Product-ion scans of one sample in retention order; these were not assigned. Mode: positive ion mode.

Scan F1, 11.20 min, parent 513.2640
89.0590	636
109.1001	697
133.0876	576
139.0752	848
163.1092	545
210.0892	636
225.1775	545
231.2228	545
256.2625	812
256.2706	532
259.1235	727
275.8940	1000
288.1921	667
317.8868	545
346.1286	636
399.3428	818
414.3807	636
443.7801	667
457.2191	636
458.7995	727
472.2308	545
472.2758	606
473.2732	576
473.2984	545
478.3879	576

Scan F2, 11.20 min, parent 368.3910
67.0517	284
99.0779	284
100.0386	373
137.0568	328
137.0650	467
141.0732	313
146.9558	284
149.0980	358
155.0268	298
165.0993	1000
167.0593	269
172.1364	373
175.0835	373
193.0760	433
193.1007	313
195.0922	552
211.0042	343
221.1177	597
234.0859	686
235.1364	269
244.1867	298
266.1523	298
267.1189	493
270.2853	657
281.1458	373
315.2548	313
323.1786	269
327.0806	284
327.1335	269
327.2347	269
352.2496	284

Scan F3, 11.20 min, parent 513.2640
121.0616	217
157.1245	518
174.0336	253
180.0332	301
196.1105	301
233.0422	253
235.1369	289
256.2600	241
257.2625	771
258.1813	229
259.1147	217
271.1022	217
299.1560	229
300.9238	265
309.1897	241
309.2278	301
330.1613	325
342.9917	229
346.1391	398
349.1424	241
360.1260	590
368.7703	277
379.1782	265
395.3934	277
401.1369	289
470.3800	277
478.3073	229
489.9835	1000
496.3564	217
504.2681	337

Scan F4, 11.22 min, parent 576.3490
95.0819	31
111.0779	33
115.9620	37
140.0738	33
174.0244	35
180.9733	33
189.0821	91
220.1221	54
259.1421	40
269.2190	31
293.1680	31
313.2757	42
319.2574	37
321.2442	31
337.1637	31
341.2004	31
367.1501	82
370.4210	37
386.2297	56
393.0553	44
402.6561	33
404.2627	58
453.8040	33
460.3449	47
473.3557	63
477.7215	45
487.2523	35
531.3048	35
536.1737	40
541.4953	84
553.3630	37
559.4011	35
559.4369	42
563.3817	47
567.8658	56
576.3558	1000

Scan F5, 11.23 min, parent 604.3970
112.1119	852
115.0670	333
250.1460	944
250.1808	629
251.1865	648
305.2430	685
366.8739	333
377.2723	463
387.1597	444
403.2379	333
406.3101	537
406.7912	389
408.2031	444
420.2378	426
432.2406	333
445.2679	629
450.3182	389
454.4885	370
476.8897	500
507.2614	333
541.9503	426
543.4802	352
555.3438	407
559.4680	389
561.3828	370
561.4731	1000
580.8574	352
582.3013	500

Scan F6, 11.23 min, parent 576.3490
148.9348	463
161.0203	352
214.1247	333
233.1978	537
252.2034	370
254.0230	352
298.8069	333
311.1300	667
351.2105	463
365.1287	370
381.1679	389
381.1919	333
404.3000	389
433.7914	1000
449.3932	370
450.0809	352
473.3199	370
476.3419	333
484.3824	370
496.8948	407
519.3953	407
536.3168	463
545.1791	389
553.3685	592
559.3374	981

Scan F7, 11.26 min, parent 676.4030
82.9459	312
96.1306	361
168.0976	295
232.1847	459
270.2842	344
284.1820	475
305.1485	312
336.1864	344
379.7001	394
394.2878	1000
395.1941	541
496.3260	443
519.3411	295
538.0927	295
577.2953	394
594.9524	426
630.2276	312
633.1279	443
643.9485	443
671.7653	344

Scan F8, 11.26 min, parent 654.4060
133.0907	100
147.0639	124
157.1090	157
186.1497	270
196.1319	301
196.1451	315
203.8813	100
210.1493	401
214.1368	105
214.1484	453
224.9765	220
228.1662	223
265.2583	196
315.0804	129
350.2649	105
383.0944	100
398.2255	105
414.2599	115
416.2671	472
418.1587	119
427.2935	162
441.2989	248
497.1250	134
527.3287	391
532.2636	162
535.3866	177
536.5541	196
541.3477	115
556.8546	100
573.0213	115
575.4103	119
593.4113	224
615.3255	100
618.4531	291
645.6122	138
654.3980	1000

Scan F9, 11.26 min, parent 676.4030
111.0750	469
222.1320	612
251.1483	796
273.6979	592
325.3014	572
430.1301	612
443.2706	490
451.9454	959
491.5516	1000
496.8176	572
527.1375	531
563.1761	776
570.9268	572
603.3111	510
630.2708	510

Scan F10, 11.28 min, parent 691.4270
133.0868	49
363.1320	68
379.1787	57
386.0800	65
393.2383	65
408.9701	52
417.0109	60
417.8560	117
426.2065	93
426.3525	57
472.2396	49
503.3047	57
505.3547	65
512.4175	55
559.2567	52
561.4669	65
573.4531	57
577.5237	52
583.0280	55
602.5023	84
606.9564	74
622.7901	49
628.9459	49
633.4333	57
633.4597	71
637.4889	49
645.1903	52
657.4195	60
657.4401	57
662.8968	57
664.4115	55
669.3689	49
691.4235	1000

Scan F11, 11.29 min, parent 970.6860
156.0516	39
359.0520	37
413.2514	41
443.3184	42
489.3322	64
589.7753	35
605.0137	37
685.2057	41
701.2335	73
756.8000	54
812.5383	41
852.5135	50
860.1948	58
913.5201	35
925.2407	35
935.9141	95
970.6773	1000

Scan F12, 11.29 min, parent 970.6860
259.1273	64
385.1876	67
432.5248	83
436.6501	64
495.3480	80
505.9394	67
650.4577	64
714.3500	88
736.2650	48
745.7891	48
761.1285	62
766.3693	212
781.2193	54
821.4150	64
866.7166	48
885.7134	51
935.5329	75
949.3179	54
952.1813	88
970.6826	1000

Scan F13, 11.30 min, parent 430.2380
81.0672	253
91.0575	342
109.1002	291
135.0610	253
138.0964	253
169.1237	1000
171.0085	342
172.0151	316
187.0979	266
190.0207	304
221.1191	253
228.9436	380
241.9233	253
243.1144	241
262.1447	380
300.1859	253
301.1442	354
303.1570	557
304.1407	253
317.1224	266
317.1405	329
318.1312	291
319.1502	228
333.2815	266
343.2172	253
344.7112	253
345.2013	633
356.1676	304
384.2807	266
385.3451	304
389.2016	291
389.2131	279
389.2468	253
412.2105	418
413.3271	253
424.0939	241

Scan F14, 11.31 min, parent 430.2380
55.0594	605
85.0709	247
95.0899	222
137.0250	234
149.0192	309
165.0923	222
171.1352	481
189.0208	259
193.0775	247
213.1199	222
214.8642	346
244.8240	284
245.1507	370
281.1094	234
286.1886	259
300.1359	222
303.1451	346
311.2896	222
312.9291	370
318.1427	1000
319.1469	309
347.9926	234
349.3579	494
389.2054	259
389.2604	666
389.3004	247
390.1585	284
412.2827	284
412.2974	296
412.3347	395
412.3876	247
413.2807	247
430.2361	481

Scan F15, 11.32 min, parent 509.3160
155.0890	141
169.1514	133
175.0462	193
207.1341	141
210.1900	170
211.0967	319
212.1036	133
223.0681	141
224.1650	148
225.1112	608
225.1253	289
237.1444	170
257.2058	148
265.1034	133
270.2477	222
271.0752	178
301.1363	133
303.2159	163
311.2919	133
327.1953	148
360.2914	185
372.3368	178
383.2085	1000
386.1199	141
392.3428	178
397.1922	193
398.2055	148
423.2263	141
426.8327	215
427.3582	222
441.2131	274
463.3109	163
464.2893	193
464.2999	374
469.2603	148
481.3277	141

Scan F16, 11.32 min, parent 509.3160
105.0711	132
117.0249	243
125.1022	147
187.1250	132
210.1866	397
211.0986	154
225.1110	1000
229.0539	206
230.1526	162
240.1761	162
242.2028	140
245.1200	184
256.2748	198
260.1966	235
277.8037	147
285.2513	140
293.9450	140
294.2489	191
299.2717	331
301.1456	419
303.2328	198
316.6684	309
319.1794	198
369.8060	287
374.2621	184
377.9770	147
383.2014	169
389.3202	162
427.2070	176
447.3507	140
450.4371	154
468.2421	243
491.2961	198
492.2517	206
492.3395	162
509.3234	321

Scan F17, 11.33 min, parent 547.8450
59.0513	530
112.1066	714
125.0960	408
223.0672	469
235.1746	490
250.1158	551
253.1315	367
263.1335	490
277.2147	428
291.9641	367
305.1282	490
317.7851	755
348.2224	714
357.0802	367
364.8770	510
379.2635	428
393.3674	367
395.2696	571
397.2875	388
416.3402	918
416.9397	510
431.0910	490
431.3100	408
457.2355	408
459.1110	388
467.3002	408
513.3821	632
524.0009	1000
529.3003	490
529.4797	510

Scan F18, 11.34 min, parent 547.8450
100.1149	358
109.0295	358
114.0900	328
133.0883	358
134.0863	269
134.1175	298
203.0723	522
205.1883	269
237.1435	343
250.1451	298
290.3571	283
331.1820	388
347.1494	1000
370.7587	373
386.8952	358
417.2639	373
427.4160	537
430.8792	283
431.2856	313
433.2737	298
448.9977	463
449.1149	313
449.1800	313
464.4892	910
471.8634	388
483.8824	269
489.3438	477
503.2518	298
503.4657	582
530.3425	448
531.4429	298
531.4995	298

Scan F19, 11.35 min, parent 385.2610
97.1022	489
107.9689	404
121.0984	447
122.0998	596
136.0569	830
153.0556	383
165.0564	404
232.0724	426
253.1021	447
255.1297	447
265.1390	383
281.0339	447
285.0320	468
313.1624	660
341.2765	426
345.2316	1000
350.2864	404
362.7420	383
367.3387	553

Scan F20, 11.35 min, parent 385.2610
91.0491	273
102.0102	394
107.9755	1000
124.9963	303
126.1060	439
138.0287	273
138.0616	288
144.9562	394
198.0574	288
225.0870	424
231.0948	303
231.8471	424
246.1695	349
257.1809	303
264.8917	606
284.1028	651
285.0884	333
292.0685	303
304.9102	318
325.9769	303
345.2361	273
359.2589	273
368.3178	303

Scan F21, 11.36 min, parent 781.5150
117.0938	55
152.1071	30
216.9143	60
227.1416	35
231.1249	34
275.2753	40
329.0532	30
343.8022	40
361.0009	44
364.9612	37
527.1525	50
629.2368	39
651.1651	39
663.9312	30
699.3116	30
717.5015	39
719.6807	32
781.5261	1000

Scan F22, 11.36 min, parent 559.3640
107.0602	500
122.9558	667
123.9408	556
131.0272	500
133.0868	500
172.0947	500
175.1320	500
193.1424	583
217.1350	500
229.0394	556
231.1017	833
243.0959	556
250.1493	667
256.2683	750
265.1401	583
279.0633	722
304.1840	777
349.2443	500
369.0121	667
397.0742	500
399.1927	722
406.0954	583
437.8117	556
454.2020	611
471.5434	944
476.9478	583
501.2428	500
502.2584	1000
503.3100	667
518.3714	694
519.3005	556
522.3215	583
523.3337	500
539.3562	556
542.3596	556
543.4157	667

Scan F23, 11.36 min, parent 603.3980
176.9764	378
217.1033	270
223.0589	257
226.1200	243
237.1976	324
242.9500	459
252.1818	243
364.9944	324
376.3198	311
418.2318	297
465.1576	338
476.2704	243
498.9577	311
506.3624	270
513.8424	338
522.9578	257
529.3956	351
535.3016	378
545.2914	770
545.3811	270
545.4079	270
545.8674	284
561.3395	257
561.3708	270
562.3005	446
564.3330	324
568.4446	1000
585.3417	554
586.4558	284

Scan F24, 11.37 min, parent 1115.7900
133.9813	58
574.1569	61
617.0982	50
704.6854	50
707.3688	83
780.4417	55
905.2172	58
944.9827	110
952.5350	55
967.6609	58
1004.6613	72
1013.5952	99
1041.7775	50
1077.7482	50
1090.8878	58
1105.6238	83
1115.7756	1000

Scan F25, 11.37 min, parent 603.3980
98.0379	179
143.0779	193
153.1282	143
302.7977	143
317.1348	143
319.2354	293
321.2218	271
349.3499	157
352.7870	157
361.1701	171
362.1033	328
369.1123	136
393.3154	157
402.2229	171
419.3628	136
443.3048	164
455.3304	321
457.3415	136
481.1089	171
487.3503	143
505.3640	486
515.3273	221
522.9437	164
535.1351	171
535.3575	193
536.1926	143
536.6456	143
540.3317	143
543.3823	143
545.3821	157
545.4567	150
569.9097	150
570.3667	214
570.3925	1000
585.3369	221

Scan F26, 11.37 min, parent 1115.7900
299.8174	234
616.3940	156
689.2446	140
727.0212	148
805.3207	140
809.6161	211
954.9639	234
976.7346	140
1036.7426	187
1064.2197	172
1081.6583	148
1096.5812	164
1115.8037	1000

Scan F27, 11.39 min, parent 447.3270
107.0739	844
158.9699	1000
175.0364	445
176.0320	844
178.9815	400
190.1036	556
208.0311	400
210.1182	445
277.1726	400
287.7048	445
335.2503	400
341.0165	445
347.2208	400
359.2599	445
388.4024	844
403.2883	422
407.2659	800
407.2875	711
429.3344	422
430.3089	400

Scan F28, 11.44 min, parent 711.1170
139.1069	58
142.1640	53
223.1559	125
259.0400	50
265.1379	53
306.9847	58
355.0135	50
373.1023	50
411.1953	56
412.2372	64
430.2035	175
443.0113	70
450.3119	70
502.3133	61
558.8425	50
599.3389	75
610.8438	58
650.2652	86
653.3870	56
653.4258	75
654.5083	106
655.5970	83
711.1250	1000

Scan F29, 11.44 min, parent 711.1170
158.9899	658
225.1785	232
282.1796	219
293.1306	219
308.7558	219
319.1393	280
340.2879	232
375.2433	256
395.3745	219
400.0892	244
411.2338	219
427.3159	280
433.3628	232
446.2303	244
501.3636	256
521.9423	500
529.2760	219
540.8658	293
630.6230	1000
641.3401	232
666.3479	219
669.9857	402
670.4201	244
671.3315	268
677.4119	524
693.4549	219
694.5554	939
698.8267	280

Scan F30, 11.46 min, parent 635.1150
107.0482	164
181.1218	242
190.0838	181
245.1091	164
261.7593	1000
267.1532	242
279.1770	155
296.8532	164
307.2047	155
317.2077	293
321.1870	164
407.2275	155
414.3274	172
416.2599	164
418.1651	224
423.0013	207
465.2762	155
471.2303	172
493.3042	155
517.4407	155
525.8686	207
554.3624	172
583.4913	319
593.0268	285
594.1593	155
595.3479	207
608.3772	155
613.0544	172
617.1068	164

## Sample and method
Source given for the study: cover crops
Preparation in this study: Root exudates analyzed by UPLC coupled to Xevo G2-XS Q-TOF mass spectrometer in fast DDA mode.
Material: root exudate
Title: CoverCrop RootExudates LCMS/MS DDA
